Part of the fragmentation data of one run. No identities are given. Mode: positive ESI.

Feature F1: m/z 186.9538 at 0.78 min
data <- data.frame(peak_mz = c(98.970, 118.942, 146.959, 159.970, 181.942, 181.981),
  height = c(27, 23, 21, 41, 100, 34))

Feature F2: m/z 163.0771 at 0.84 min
data <- data.frame(peak_mz = c(105.036, 163.079),
  height = c(19, 100))

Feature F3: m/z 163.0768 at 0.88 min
data <- data.frame(peak_mz = c(105.043, 163.076),
  height = c(11, 100))

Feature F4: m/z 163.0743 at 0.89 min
data <- data.frame(peak_mz = c(105.040, 163.075),
  height = c(13, 100))

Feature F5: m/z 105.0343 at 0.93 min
data <- data.frame(peak_mz = c(103.878, 105.020, 105.036),
  height = c(4, 32, 100))

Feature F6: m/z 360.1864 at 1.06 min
data <- data.frame(peak_mz = c(105.038, 106.041, 162.901, 163.034, 163.078, 164.084, 194.106, 249.139, 331.208, 343.141),
  height = c(12, 4, 4, 6, 100, 13, 4, 4, 3, 4))

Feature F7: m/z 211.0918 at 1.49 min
data <- data.frame(peak_mz = c(105.037, 106.040, 149.022, 149.060, 149.914, 150.060, 171.119, 178.995, 179.181, 185.019),
  height = c(55, 27, 15, 100, 7, 20, 19, 27, 7, 13))

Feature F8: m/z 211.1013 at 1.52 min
data <- data.frame(peak_mz = c(97.877, 105.036, 107.043, 149.065, 169.116, 211.102),
  height = c(15, 22, 19, 100, 18, 27))

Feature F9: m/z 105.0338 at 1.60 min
data <- data.frame(peak_mz = c(105.035),
  height = c(100))

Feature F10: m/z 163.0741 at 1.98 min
data <- data.frame(peak_mz = c(105.027, 163.075),
  height = c(37, 100))

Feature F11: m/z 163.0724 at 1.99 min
data <- data.frame(peak_mz = c(104.992, 105.035, 163.072),
  height = c(7, 32, 100))

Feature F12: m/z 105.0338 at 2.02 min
data <- data.frame(peak_mz = c(96.048, 105.035),
  height = c(27, 100))

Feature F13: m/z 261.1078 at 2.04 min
data <- data.frame(peak_mz = c(194.934, 196.115, 213.957, 220.898, 229.071),
  height = c(100, 44, 63, 53, 81))

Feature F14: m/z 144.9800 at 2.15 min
data <- data.frame(peak_mz = c(103.927, 104.012, 105.964, 121.959, 122.024, 131.958, 140.022),
  height = c(39, 36, 56, 34, 46, 100, 37))

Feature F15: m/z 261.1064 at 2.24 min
data <- data.frame(peak_mz = c(182.994, 203.052, 214.228, 243.103, 259.121, 261.105),
  height = c(6, 13, 4, 5, 9, 100))

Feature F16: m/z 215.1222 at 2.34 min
data <- data.frame(peak_mz = c(80.998, 106.033, 158.922, 189.019, 215.124),
  height = c(3, 9, 13, 10, 100))

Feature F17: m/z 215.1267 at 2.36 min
data <- data.frame(peak_mz = c(112.395, 215.125),
  height = c(4, 100))

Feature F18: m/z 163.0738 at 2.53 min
data <- data.frame(peak_mz = c(105.036, 163.078),
  height = c(5, 100))

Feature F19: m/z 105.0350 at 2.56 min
data <- data.frame(peak_mz = c(105.034, 105.067),
  height = c(100, 24))

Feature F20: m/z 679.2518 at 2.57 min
data <- data.frame(peak_mz = c(337.102, 338.081, 338.107, 365.037, 365.136, 366.075, 366.131),
  height = c(56, 4, 7, 2, 100, 4, 16))

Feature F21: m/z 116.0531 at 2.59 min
data <- data.frame(peak_mz = c(76.027, 93.015, 93.039, 107.971, 116.050),
  height = c(22, 25, 42, 4, 100))

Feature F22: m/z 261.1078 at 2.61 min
data <- data.frame(peak_mz = c(171.041, 177.017, 177.069, 243.162, 257.068),
  height = c(100, 22, 71, 89, 16))

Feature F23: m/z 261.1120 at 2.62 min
data <- data.frame(peak_mz = c(258.017),
  height = c(100))

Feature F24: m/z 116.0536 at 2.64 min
data <- data.frame(peak_mz = c(93.033, 116.055),
  height = c(21, 100))

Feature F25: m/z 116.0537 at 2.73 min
data <- data.frame(peak_mz = c(93.040, 116.053),
  height = c(8, 100))

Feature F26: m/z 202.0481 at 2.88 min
data <- data.frame(peak_mz = c(115.114, 179.049, 185.086, 202.045),
  height = c(7, 17, 13, 100))

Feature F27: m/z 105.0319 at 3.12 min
data <- data.frame(peak_mz = c(102.829, 105.033),
  height = c(20, 100))

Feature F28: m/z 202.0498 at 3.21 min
data <- data.frame(peak_mz = c(95.080, 202.052),
  height = c(21, 100))

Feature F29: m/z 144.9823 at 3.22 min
data <- data.frame(peak_mz = c(104.008, 105.033, 121.945, 121.968, 131.961, 144.980),
  height = c(13, 15, 26, 32, 9, 100))

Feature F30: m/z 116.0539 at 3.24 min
data <- data.frame(peak_mz = c(75.029, 93.037, 116.053),
  height = c(6, 25, 100))

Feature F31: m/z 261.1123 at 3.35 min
data <- data.frame(peak_mz = c(105.036, 148.933, 172.957, 194.949, 221.077, 243.135, 261.111),
  height = c(10, 6, 7, 6, 5, 9, 100))

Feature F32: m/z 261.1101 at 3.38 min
data <- data.frame(peak_mz = c(185.202, 185.910, 216.106, 219.052, 219.090, 237.063, 259.126, 259.148),
  height = c(25, 45, 100, 39, 68, 22, 49, 65))

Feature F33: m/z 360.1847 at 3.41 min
data <- data.frame(peak_mz = c(105.041, 163.025, 163.075, 164.087, 165.083, 242.954, 313.194, 339.197, 343.163, 358.259),
  height = c(22, 7, 100, 18, 10, 9, 6, 8, 9, 7))

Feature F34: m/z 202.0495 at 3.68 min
data <- data.frame(peak_mz = c(165.083, 166.016, 183.143, 184.141, 202.052),
  height = c(9, 23, 10, 11, 100))

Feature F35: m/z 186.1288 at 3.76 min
data <- data.frame(peak_mz = c(125.131, 127.084, 161.973, 162.993, 163.087, 163.109, 163.945, 164.112, 181.126, 181.940),
  height = c(17, 29, 36, 38, 45, 100, 33, 38, 94, 54))

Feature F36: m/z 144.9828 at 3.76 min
data <- data.frame(peak_mz = c(97.105, 104.007, 121.966, 122.023, 127.076, 144.986),
  height = c(14, 6, 60, 14, 12, 100))

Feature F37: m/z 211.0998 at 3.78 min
data <- data.frame(peak_mz = c(105.040, 117.092, 148.999, 149.063, 150.017, 150.059, 150.091, 177.154, 196.976),
  height = c(63, 24, 17, 100, 15, 12, 24, 34, 18))

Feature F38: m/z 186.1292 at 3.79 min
data <- data.frame(peak_mz = c(132.975, 144.005, 163.081, 163.119, 164.115, 177.973, 181.109, 181.130, 186.131),
  height = c(20, 13, 10, 34, 14, 13, 11, 9, 100))

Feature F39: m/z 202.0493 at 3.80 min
data <- data.frame(peak_mz = c(96.092, 146.956, 166.974, 167.076),
  height = c(100, 65, 59, 100))

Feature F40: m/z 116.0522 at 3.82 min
data <- data.frame(peak_mz = c(93.041, 99.047, 116.054),
  height = c(14, 19, 100))

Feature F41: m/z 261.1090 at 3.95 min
data <- data.frame(peak_mz = c(193.031, 194.934, 238.091, 257.993, 261.111),
  height = c(10, 23, 17, 19, 100))

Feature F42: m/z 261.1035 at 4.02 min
data <- data.frame(peak_mz = c(86.105, 199.122, 227.164, 237.122, 261.106),
  height = c(14, 16, 9, 7, 100))

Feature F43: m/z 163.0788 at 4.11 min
data <- data.frame(peak_mz = c(105.037, 106.045, 163.079),
  height = c(15, 11, 100))

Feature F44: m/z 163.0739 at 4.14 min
data <- data.frame(peak_mz = c(105.027, 121.061, 163.078),
  height = c(36, 13, 100))

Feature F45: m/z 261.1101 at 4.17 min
data <- data.frame(peak_mz = c(144.957, 149.106, 186.051, 261.106),
  height = c(24, 15, 5, 100))

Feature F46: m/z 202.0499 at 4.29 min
data <- data.frame(peak_mz = c(155.971, 178.965, 179.095, 202.051),
  height = c(16, 20, 24, 100))

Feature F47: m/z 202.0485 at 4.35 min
data <- data.frame(peak_mz = c(102.094, 105.031, 113.042, 161.102, 183.082, 202.048),
  height = c(14, 19, 5, 16, 15, 100))

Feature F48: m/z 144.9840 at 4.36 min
data <- data.frame(peak_mz = c(121.965, 122.007, 122.024, 131.954),
  height = c(100, 25, 32, 17))

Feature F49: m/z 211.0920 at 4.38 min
data <- data.frame(peak_mz = c(105.033, 109.097, 149.063, 150.057, 193.127, 197.009),
  height = c(16, 13, 100, 13, 14, 15))

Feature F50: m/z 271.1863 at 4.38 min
data <- data.frame(peak_mz = c(203.024, 235.143, 237.167, 242.157, 271.185),
  height = c(10, 13, 6, 6, 100))

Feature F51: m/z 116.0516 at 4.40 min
data <- data.frame(peak_mz = c(93.006, 93.036, 94.028, 116.053),
  height = c(11, 21, 27, 100))

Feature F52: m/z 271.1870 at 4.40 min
data <- data.frame(peak_mz = c(195.141, 211.115, 236.783, 252.206, 253.102, 271.184),
  height = c(3, 7, 3, 3, 9, 100))

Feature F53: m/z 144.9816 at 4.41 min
data <- data.frame(peak_mz = c(104.011, 105.037, 120.992, 121.931, 121.964, 121.994, 135.072, 144.980),
  height = c(21, 20, 21, 16, 69, 23, 31, 100))

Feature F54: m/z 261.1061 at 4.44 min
data <- data.frame(peak_mz = c(178.937, 261.106),
  height = c(4, 100))

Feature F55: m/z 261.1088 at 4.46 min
data <- data.frame(peak_mz = c(105.074, 129.052, 170.948, 217.027, 256.941),
  height = c(57, 100, 64, 75, 65))

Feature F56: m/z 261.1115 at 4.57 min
data <- data.frame(peak_mz = c(197.139, 202.051, 203.093, 212.895, 225.146, 250.986, 259.086, 259.160),
  height = c(17, 67, 100, 27, 48, 75, 51, 49))

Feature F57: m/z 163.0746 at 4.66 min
data <- data.frame(peak_mz = c(105.031, 163.077),
  height = c(19, 100))

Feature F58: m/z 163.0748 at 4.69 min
data <- data.frame(peak_mz = c(105.028, 163.074),
  height = c(20, 100))

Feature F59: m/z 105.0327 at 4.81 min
data <- data.frame(peak_mz = c(104.930, 105.035),
  height = c(24, 100))

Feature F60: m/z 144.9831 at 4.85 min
data <- data.frame(peak_mz = c(121.933, 121.968, 123.982, 131.958, 144.980),
  height = c(10, 48, 6, 2, 100))

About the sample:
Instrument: maXis
This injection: run type: blank; method: reverse phase C18, positive ESI, maXis II
Dataset: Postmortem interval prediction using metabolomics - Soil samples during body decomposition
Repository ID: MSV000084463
